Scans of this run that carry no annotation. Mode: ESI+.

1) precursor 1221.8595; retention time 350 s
829.5591	999
830.5632	569
437.2597	528
438.2634	170
831.5643	152
824.5461	97
825.5482	79
823.5507	35
826.5435	34
827.5429	30
439.2726	24
832.5619	24
811.5534	17
635.3928	15
833.5644	10

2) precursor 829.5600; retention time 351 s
437.2592	999
437.1893	332
438.2613	213
415.2766	108
438.1916	66
829.5686	66
439.2683	54
416.2788	42
455.2787	29
757.5190	26
439.1937	25
433.2951	21
456.2688	20
758.5041	17
627.3928	16
357.2645	14
436.1944	12
827.5217	11
175.1355	10
403.3227	10

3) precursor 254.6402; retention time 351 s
225.1217	999
234.1271	497
216.1164	434
207.1114	296
197.0893	285
107.0658	270
177.0715	269
93.0510	220
109.0830	215
171.0717	200
79.0341	163
184.0816	145
95.0677	144
83.0665	139
179.0689	113
183.0743	113
170.0671	112
91.0355	111
164.0641	111
137.0361	106
198.1014	106
253.1045	106
178.0802	102
149.1154	99
237.0699	99
133.0804	91
217.0611	88
231.0745	88

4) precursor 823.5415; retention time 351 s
823.5460	999
449.2553	444
437.2557	345
467.2617	267
437.1871	249
431.2429	239
450.2558	193
415.2768	166
432.2465	163
438.2597	139
627.3871	137
627.8904	117
628.3931	101
806.5477	77
357.2789	75
513.3528	72
455.2739	63
416.2738	57
553.3362	47
600.3878	47
773.4148	47
485.2804	46
609.8671	46
451.2612	45
558.8353	42
807.1142	42
437.6970	41
654.3279	38

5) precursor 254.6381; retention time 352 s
225.1221	999
170.0631	637
216.1171	584
234.1278	526
109.0843	449
81.0497	441
93.0508	377
107.0683	364
184.0792	338
197.0889	296
178.0811	276
171.0713	234
177.0741	233
95.0674	226
130.0320	208
91.0385	201
204.0970	193
198.1026	189
83.0668	188
152.0493	185
207.1084	181
169.0544	177
79.0317	167
217.0629	162
175.0718	159
159.0500	157
193.0884	154
105.0518	153

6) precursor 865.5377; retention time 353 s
473.2381	999
475.2347	385
474.2382	206
437.2608	181
357.2731	114
476.2317	94
82.9245	81
415.2803	71
665.2108	70
438.2605	69
433.3102	61
282.1371	56
339.2513	56
627.3843	52
129.0860	48
498.2200	48
615.8331	44
258.1310	42
740.0204	40
534.2693	39
824.5411	38
467.2553	36
439.2563	32
451.1949	32
656.3895	32
826.5483	31
425.1408	29
477.2554	29

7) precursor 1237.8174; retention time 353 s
845.5182	999
843.5243	719
846.5416	684
841.5138	441
851.5246	441
849.0250	425
840.5318	385
852.5415	334
1237.8217	246
807.5645	230
842.5035	211
844.5317	192
847.5078	187
1160.5013	187
839.5125	182
842.9942	168
850.5140	166
437.2658	160
842.6345	150
846.4544	142
841.0497	134
847.8592	134
433.2849	131
848.5390	131
853.5759	131
416.2759	125
1231.9423	125
159.0593	112

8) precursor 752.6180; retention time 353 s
415.2736	999
360.3110	609
433.2992	296
361.3254	250
416.2817	227
434.2895	209
361.2944	167
417.2820	142
548.6202	115
363.2191	112
205.0319	103
359.2049	99
428.1729	92
112.0332	85
158.9502	82
279.1490	80
360.0689	76
449.2582	69
357.2719	64
505.2425	60
674.2553	60
347.8040	57
493.0356	53
418.2991	48
431.2274	48
357.1396	46
696.4203	46

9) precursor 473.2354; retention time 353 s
415.2741	999
431.2394	388
449.2525	333
437.2593	240
433.2853	226
438.2585	195
416.2806	178
467.2563	159
80.9267	128
395.2204	78
413.2363	67
234.0397	64
346.1393	61
453.2433	61
250.1765	59
432.2501	58
233.1195	57
309.0970	51
164.9262	49
413.0921	49
415.2104	49
337.1722	47
396.2326	44
390.2000	43
439.2748	43
339.1264	40
418.8574	32
419.4135	29

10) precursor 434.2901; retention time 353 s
357.2733	999
431.2421	874
413.2299	573
395.2214	257
432.2469	204
358.2753	173
161.1187	167
247.1578	159
414.2411	144
109.0831	123
147.1000	115
175.1341	115
396.2174	101
135.0999	98
107.0670	95
275.1943	88
431.3204	88
207.1237	86
121.0838	81
397.2346	69
95.0660	68
235.1569	65
263.1915	65
189.1520	60
215.1696	60
83.0653	57
221.1422	53
323.2574	53

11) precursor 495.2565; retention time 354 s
437.2614	999
95.0671	142
169.0831	124
431.2470	115
449.2565	113
121.0832	104
109.0461	101
358.2812	97
417.1724	97
410.1341	95
289.0488	88
478.3000	86
433.1958	83
415.2853	81
235.1603	79
266.0852	79
375.1462	79
101.0566	77
377.1641	77
201.0213	74
295.1550	72
229.1515	68
395.2101	68
367.1576	61
148.0677	59
413.2230	59
275.1526	56
415.1854	56

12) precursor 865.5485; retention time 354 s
473.2362	999
474.2445	454
475.2403	425
437.2596	373
80.9286	224
82.9238	159
455.2620	107
438.2757	76
431.2668	75
475.7877	75
476.2304	71
573.2390	61
467.2632	60
845.5645	59
352.1804	58
660.3626	58
807.6017	58
468.2856	56
163.9906	55
357.2734	50
230.0984	49
669.8615	48
627.3859	44
706.6875	44
431.5253	42
470.1998	42
476.3139	40
440.3914	39

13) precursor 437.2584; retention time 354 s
437.2573	999
357.2758	443
432.2518	181
215.1611	142
235.1626	142
161.1206	137
247.1541	137
435.2271	131
133.0842	124
321.2536	120
100.0290	94
402.3594	92
385.2940	89
416.2387	89
135.1033	85
210.1750	81
301.2047	78
107.0678	76
217.1825	76
240.1792	74
83.0667	72
125.0794	72
270.2166	72
275.2090	70
230.1836	68
146.9652	65
163.1376	65
175.1097	65

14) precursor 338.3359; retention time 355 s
83.0656	999
321.2515	779
97.0827	673
109.0849	636
135.0986	533
81.0505	372
121.0842	352
149.1157	326
125.0769	319
79.0350	312
107.0691	308
266.1971	299
338.3362	299
95.0670	288
93.0517	277
143.0731	271
114.0732	264
111.0636	253
85.0841	246
243.1583	235
139.0613	209
159.1028	207
295.2276	207
229.1472	196
83.0302	187
142.1052	187
128.0921	183
77.0198	180

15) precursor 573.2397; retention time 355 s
437.2612	999
438.2615	382
505.2438	223
449.2574	166
350.8456	131
532.1903	84
415.2873	82
495.1901	73
486.2310	71
567.2181	68
316.1818	66
433.2848	65
570.1978	65
571.2453	63
512.2128	61
179.0728	56
426.1650	56
515.0869	56
438.2109	54
238.1641	52
286.1670	51
439.2784	49
527.2379	37

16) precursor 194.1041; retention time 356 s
135.0278	999
107.0303	869
79.0345	329
108.0370	177
130.0337	115
136.9174	105
110.0877	95
136.0306	84
135.1002	78
178.0533	74
95.0305	72
194.1026	68
85.9235	66
91.0390	66
144.0757	60
137.1144	51
150.0790	51

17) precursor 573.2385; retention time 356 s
437.2611	999
438.2648	194
439.2664	135
505.2485	86
432.2588	69
415.2778	62
511.1876	62
233.1461	54
455.1177	52
433.2517	51
232.8952	50
183.0497	49
551.2256	49
499.1660	47
469.1916	43
532.2094	42
181.0681	41
449.2368	40
90.9482	39
366.8660	39
416.2760	37
472.2373	37
545.1502	37
415.2526	34
413.2287	33
455.2683	33
479.2094	33
573.2455	33

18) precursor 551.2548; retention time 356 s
437.2594	999
438.2652	139
505.2439	138
506.2492	116
158.9483	114
433.2912	90
455.2610	88
415.2785	83
417.2788	64
378.1040	61
439.2668	60
471.2323	60
444.9945	58
541.2242	58
402.1811	55
432.2271	54
163.1292	53
200.9384	53
136.0593	51
438.4206	50
507.1976	50
346.8785	49
411.1936	49
468.2728	46
477.2460	46
482.2336	45
159.9562	40
489.2028	40

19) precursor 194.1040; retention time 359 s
135.0285	999
107.0304	885
108.0354	169
194.1054	153
177.0720	116
169.1203	102
85.9267	96
143.1293	92
132.9913	90
136.0725	90
105.0511	85
136.0334	79
84.9436	77
181.0323	69
140.9332	65
175.0754	53
152.9494	45

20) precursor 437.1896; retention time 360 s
437.1837	999
435.1688	198
215.1673	104
235.0700	94
210.1731	85
435.0427	85
310.8954	82
241.0515	80
261.0030	80
301.1684	75
288.1399	73
361.1768	59

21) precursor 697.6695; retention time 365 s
360.3216	999
361.3216	539
226.9412	302
288.9154	243
158.9491	164
568.7768	113
695.2377	105
424.8492	101
564.2183	95
160.1235	91
412.8487	83
459.2470	83
450.8676	79
487.3332	79
319.1904	77
437.1907	77
494.8228	77
238.9900	75
326.8375	73
469.7550	73
128.9369	71
257.1019	71
285.9032	71
229.1054	67
350.8785	67
551.2769	67
216.9070	65
218.9581	65

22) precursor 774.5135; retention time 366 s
437.1915	999
226.9399	233
438.1903	212
439.1924	84
225.1195	74
132.9518	65
314.9597	62
491.0452	61
458.0019	59
362.9253	58
90.9578	50
635.2073	48
306.9099	47
526.8708	47
567.0703	44
629.2507	44
390.8656	43
190.9238	42
536.2905	42
691.0254	42
172.9397	40
496.8817	40
158.9483	39
299.9511	39
613.2333	39
204.8980	37
226.8769	37
364.8777	37

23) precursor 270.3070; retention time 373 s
270.3065	999
186.2085	299
202.1242	146
148.0678	115
171.0437	100
222.1249	97
254.1296	91
172.0762	84
187.2082	84
254.2318	84
259.0665	84
84.9323	82
251.0506	82
102.1132	77
175.1299	75
237.1130	71
182.9872	49
226.2410	47

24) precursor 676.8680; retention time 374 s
200.9399	999
336.9195	272
226.9404	204
309.1729	142
336.1501	129
216.9106	122
217.0381	111
158.9531	109
237.9256	95
411.0874	93
404.9098	91
648.5482	91
195.0872	89
415.8398	89
269.9095	84
477.2056	84
674.3422	82
240.2227	77
250.8707	75
541.1819	73
669.4635	73
288.9169	71
592.8482	71
318.9747	69
510.1511	69
392.8492	66
258.8958	64
337.2294	64

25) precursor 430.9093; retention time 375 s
90.9567	999
158.9502	546
226.9434	323
198.0435	169
159.9519	127
140.9495	125
86.0767	115
160.9562	115
139.0954	113
318.9977	113
121.0100	98
90.9358	95
429.2953	93
227.1973	81
429.2521	81
238.9406	73
428.3712	69
218.1054	54
403.2676	49

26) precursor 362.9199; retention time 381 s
90.9571	999
158.9488	160
184.0645	133
79.0347	110
224.1083	99
105.0543	92
361.1380	83
303.1917	79
305.1235	72
152.0438	68
361.2298	61
107.0134	56
226.9385	56

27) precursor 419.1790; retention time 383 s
419.1767	999
119.0695	198
321.1344	134
80.9268	132
403.2371	122
102.0692	117
158.9477	115
340.0998	105
216.9101	103
394.2821	98
83.0424	93
146.9762	90
181.9574	90
364.1753	90
416.3154	90
81.0128	85
296.0551	85
312.1414	85
128.9367	83
417.2241	68
221.1534	64
322.1401	64
120.0698	61
351.2101	54

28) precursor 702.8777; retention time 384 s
226.9417	999
158.9524	343
362.9188	269
227.9423	196
294.8542	139
473.0349	110
509.1125	110
146.8955	95
83.0411	92
504.8389	92
574.8564	88
636.4563	88
90.9573	86
285.0010	81
593.2283	81
287.9459	79
361.3217	79
459.0640	75
238.9171	73
524.9578	73
503.1903	70
522.8571	68
193.0643	66
292.0562	66
365.1277	66
91.0242	62
254.9155	59
293.9874	59

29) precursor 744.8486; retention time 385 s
200.9382	999
336.9189	375
158.9542	267
404.9203	123
455.9733	101
415.2668	94
107.9460	92
121.0466	90
482.8925	90
120.9665	88
392.8690	88
285.0723	85
362.9344	85
437.1950	85
380.9474	83
224.0390	81
250.1718	81
342.8749	81
679.0103	79
372.8919	76
524.8444	76
666.9839	76
90.9569	74
376.9337	74
601.5288	74
238.9221	72
280.8914	72
626.9611	72

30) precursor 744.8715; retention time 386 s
200.9393	999
336.9206	639
226.9422	202
405.9068	194
336.8603	160
98.8968	152
270.8774	136
158.9514	130
310.9365	127
280.9193	125
696.6423	122
217.9850	119
340.9727	119
404.9015	113
456.8340	111
334.2097	108
268.9302	105
597.2110	102
120.9740	94
184.0622	94
332.9114	94
343.1328	94
388.9518	94
582.8594	94
128.9397	91
174.9431	91
184.8762	91
272.9484	91

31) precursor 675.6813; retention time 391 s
200.9410	999
336.9255	312
123.0986	126
404.9108	122
338.3410	119
268.9295	88
400.8920	87
264.9280	78
185.0659	74
321.3030	72
128.9359	69
90.9578	66
403.1220	66
251.2227	64
295.2225	62
428.8618	62
449.3353	61
140.9499	58
121.0818	57
184.1588	57
573.2074	57
226.2040	55
424.0102	55
132.9500	54
672.9150	54
165.1507	50
300.9100	50
613.3403	50

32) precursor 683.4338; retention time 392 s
683.4378	999
158.9510	201
341.2669	116
195.0958	114
362.8593	112
544.8790	100
146.9413	78
360.3172	78
597.3214	78
239.0501	76
265.1272	76
80.9277	74
341.0071	70
639.3732	70
281.0401	68
346.7707	68
543.9349	68
252.1423	64
330.1700	64
408.8811	64
133.9766	63
310.1571	63
434.9402	63
243.8341	61
681.1360	59
274.8996	57
391.2274	57
174.9373	53

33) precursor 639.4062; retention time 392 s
639.4103	999
301.1299	372
200.9440	156
636.1547	138
301.8043	118
119.0699	116
226.9384	106
378.9232	97
437.2602	93
636.4066	91
507.1207	89
368.8871	87
463.1211	85
184.0566	81
603.3452	81
438.1998	77
553.3005	77
344.9735	75
497.0247	75
506.2701	75
320.1357	71
307.1873	69
475.3126	67
185.8768	65
302.1379	65
242.9243	63
262.8634	63
398.9186	63

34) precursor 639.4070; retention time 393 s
639.4082	999
226.9457	149
446.3920	132
90.9617	130
420.1696	127
585.7500	122
588.0433	110
139.0939	107
301.1311	107
118.9494	105
354.3396	105
278.0529	103
377.2399	103
124.9563	100
298.1352	100
132.9472	95
636.4356	95
361.2071	90
158.9487	85
335.0042	83
200.9384	81
404.9088	81
259.1526	78
270.9569	76
374.8140	71
432.9538	71
179.0931	68
459.2368	68

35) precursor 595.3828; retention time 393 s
595.3818	999
311.2850	179
184.8745	143
346.7815	132
312.3170	131
320.8544	108
277.2150	103
252.8610	99
158.9552	95
256.9432	88
367.7754	82
347.9232	68
485.1328	68
313.3167	62
200.9402	55
319.8833	55
347.7782	55
283.2507	54
473.0999	54
529.2607	54
501.1037	52
556.8727	52
121.0129	51
463.2433	49
279.1530	48
333.2173	48
558.3502	48
252.9611	46

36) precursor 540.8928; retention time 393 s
200.9397	999
256.2548	219
132.9704	198
311.2816	174
337.9178	119
233.1854	117
245.1784	114
399.0836	114
224.2225	110
226.8616	105
205.0667	102
158.9481	100
292.8613	100
404.8508	100
268.8339	95
156.0789	91
296.2771	91
429.1082	88
283.2493	86
284.2852	83
200.8852	81
246.9551	74
270.9707	74
284.2451	72
219.0940	69
294.8503	67
241.9900	64
258.8813	62

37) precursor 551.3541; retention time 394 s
551.3513	999
305.2022	126
90.9564	123
438.2759	101
374.2330	68
158.9454	65
449.2715	65
548.4038	64
549.2441	64
130.1415	63
283.2742	60
305.1614	59
549.3369	57
208.9352	56
437.2596	56
453.2783	55
216.0855	52
517.3136	50
425.2256	48
345.2263	46
402.8378	46
406.2802	46
312.2985	45
313.2092	45
283.2452	44
200.8871	41
445.2466	41
549.4910	41

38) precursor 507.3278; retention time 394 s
507.3287	999
257.2180	145
421.2183	123
171.0535	119
301.1204	117
184.8791	111
254.8822	108
505.3505	108
175.0611	106
411.0950	96
505.4001	94
226.0652	91
274.2207	89
326.8123	87
333.2439	87
444.2216	87
121.0118	85
136.9465	81
392.1980	81
504.2859	79
302.8495	77
382.1868	77
304.9719	72
444.3266	70
437.1877	68
474.2811	66
218.1255	64
378.2416	62

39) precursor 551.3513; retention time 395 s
548.3666	999
113.0215	542
256.2506	396
184.8742	379
211.0749	379
361.8839	362
285.0563	353
516.7616	353
218.9068	336
345.1903	336
210.8729	327
287.1492	319
298.3517	319
369.2409	319
515.3463	319
299.3359	301
377.1920	301
224.8909	293
378.1512	293
437.2650	275
549.3760	275
317.0136	267
315.1851	258
381.2430	258
363.2485	241
450.3723	241
320.1894	232
392.1414	232

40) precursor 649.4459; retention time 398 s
649.4489	999
200.9478	246
174.9413	193
647.4357	193
158.9587	177
242.8354	135
352.9208	129
184.8727	126
142.9656	109
530.8667	106
142.9465	104
618.3243	95
242.9515	93
404.7582	93
317.2006	91
334.7994	91
90.9573	89
294.1982	86
330.9576	86
226.9438	84
453.2516	84
320.0787	82
378.8167	82
126.0375	80
352.8229	77
547.3555	77
252.8696	75
343.2222	75

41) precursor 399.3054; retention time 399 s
399.3052	999
128.9376	185
259.0999	102
342.2420	92
184.8811	88
295.0749	82
106.0172	80
95.0679	74
397.2599	74
260.1073	70
229.0701	62
344.2187	54
222.8925	52

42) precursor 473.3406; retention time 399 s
473.3426	999
200.9396	435
158.9464	78
128.9355	73
244.8328	67
169.9764	66
273.1020	61
470.7735	57
406.3367	52
191.0184	50
224.9799	50
172.1013	45
351.1219	40
470.4426	36

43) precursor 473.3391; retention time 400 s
473.3424	999
200.9406	354
339.1292	97
162.8934	68
182.9771	66
308.2364	66
289.0237	64
294.8515	64
227.1865	62
419.3169	62
301.8866	61
377.1832	55
471.3025	55
350.2969	51
425.2022	48
237.0797	46
327.1638	46
267.0879	39

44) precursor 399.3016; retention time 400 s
399.3038	999
311.2910	180
397.3075	137
129.0008	103
285.1841	91
114.0737	89
147.0280	78
321.2534	78
128.9373	52
316.0485	50

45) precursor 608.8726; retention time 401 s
200.9428	999
336.9178	411
606.4246	153
226.9434	90
90.9561	80
605.4173	80
607.0292	51
158.9510	48
404.8944	46
184.0665	44
473.9535	43
582.8832	38
128.9379	37
550.0439	37
268.9228	36
502.2918	35
294.9628	34
422.1359	34
273.1656	33
290.8456	33
607.2783	33
321.8532	32
519.3281	31
527.2239	31
538.0931	31
571.3339	31
484.9911	30
561.0995	30

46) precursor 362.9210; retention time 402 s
90.9582	999
158.9507	312
189.1208	243
133.0481	177
226.9431	120
91.0357	94
82.9311	90
134.0530	76
251.1093	76
105.0547	67
160.9550	62
215.1298	62
184.8749	60
247.0860	60
249.1719	53
277.0950	53
212.9921	42
322.2762	37

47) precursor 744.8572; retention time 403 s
200.9389	999
336.9207	319
404.9091	196
226.9413	173
83.0403	121
336.8453	66
404.8301	62
419.0122	62
269.9987	61
380.1344	59
140.0483	56
266.9275	56
388.8521	55
343.1191	54
118.9894	53
268.8453	53
604.5292	53
201.9395	51
358.8372	51
471.1656	48
516.1711	48
263.2257	47
348.2223	47
446.8982	47
247.1200	45
445.2245	45
504.8326	45
321.8521	44

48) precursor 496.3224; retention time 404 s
158.9499	999
226.9397	643
90.9565	571
496.3235	300
128.9375	120
159.9538	87
337.3299	87
146.9846	85
493.2399	84
494.2123	80
356.1653	77
237.1094	71
437.2597	67
184.8738	66
432.3769	64
494.4696	62
473.0989	52
208.0701	51
494.5578	49
493.3549	39
83.0414	38
268.2549	34
311.2854	34
266.0553	33

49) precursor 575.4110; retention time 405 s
575.4126	999
184.8788	182
200.9383	109
437.1967	108
128.9379	103
513.2146	100
437.2570	90
320.2200	87
90.9602	79
226.9389	76
174.9337	72
515.3632	72
372.1634	69
326.8367	64
158.9477	63
337.9290	63
223.0462	61
573.4029	61
256.2542	58
319.1707	58
573.2919	58
123.1031	56
121.0474	53
104.9741	51
372.9518	48
517.3399	45
429.1815	43
424.3025	39

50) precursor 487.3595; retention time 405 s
487.3583	999
485.1160	276
485.3430	160
283.2530	151
184.8762	149
285.2900	119
293.1830	116
128.9367	112
172.0862	99
417.9515	93
485.2565	93
80.9290	78
158.9518	78
371.9615	76
284.2769	71
484.4800	71
216.9612	67
222.8936	65
256.2544	61
303.8461	61
485.4810	60
438.2725	54
216.9070	52
228.2247	52
284.8096	52
90.9562	37

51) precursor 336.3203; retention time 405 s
135.1002	999
81.0506	838
83.0658	810
97.0821	686
321.3063	631
121.0828	606
109.0850	581
95.0664	475
111.0614	385
128.0876	350
125.0753	268
79.0337	249
86.0408	239
97.0481	236
111.1006	236
177.1539	214
303.3050	204
93.0495	199
167.1265	194
114.1102	191
268.2544	181
304.3041	159
137.1202	157
84.0642	154
139.0958	149
149.1194	142
210.1822	132
113.1161	129

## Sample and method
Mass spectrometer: maXis
Time: 72 h anaerobic incubation
Strain: Fusobacterium nucleatum subsp. polymorphum F0401
Run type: medium control
Extract: methanol
Method: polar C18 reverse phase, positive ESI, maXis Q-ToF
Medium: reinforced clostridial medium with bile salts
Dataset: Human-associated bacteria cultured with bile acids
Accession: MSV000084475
